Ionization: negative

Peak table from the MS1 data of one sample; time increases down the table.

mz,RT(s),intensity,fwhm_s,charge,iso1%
707.465,770,2.1e1,8,-,-
118.931,771,1.1e1,5,-,-
477.195,771,6.1e0,3,-,-
698.496,771,4.1e0,3,-,-
117.931,771,4.1e1,9,-,-
637.138,771,1.3e1,3,-,-
113.931,771,9.1e0,4,-,-
134.996,771,8.1e0,3,-,-
481.263,772,1.5e1,7,-,-
173.876,772,1.0e1,3,-,-
188.858,772,6.1e0,7,-,-
102.951,772,2.0e1,5,-,-
309.174,772,1.2e1,4,-,-
172.867,772,1.0e1,3,-,-
299.259,773,2.0e1,4,-,-
816.496,773,1.2e1,5,-,-
773.429,773,6.1e0,6,-,-
272.794,773,1.3e1,7,-,-
741.491,773,1.2e1,5,-,-
451.326,773,9.1e0,6,-,-
753.419,774,1.1e1,5,-,-
136.891,774,9.1e0,4,-,-
685.481,775,3.9e1,4,-,-
125.934,775,3.4e1,9,-,-
200.855,775,1.8e1,3,-,-
112.989,775,1.2e1,3,-,-
162.986,775,1.0e1,8,-,-
197.868,776,7.1e0,2,-,-
806.478,776,5.1e0,3,-,-
145.931,776,1.3e1,11,-,-
279.157,777,7.1e0,4,-,-
418.806,777,5.1e0,3,-,-
126.935,777,9.7e0,2,-,-
206.976,778,1.4e1,4,-,-
445.237,778,1.3e1,4,-,-
173.871,778,1.0e1,4,-,-
639.358,778,5.1e0,5,-,-
199.858,779,2.3e1,5,-,-
118.932,779,1.5e1,3,-,-
200.855,780,1.1e1,4,-,-
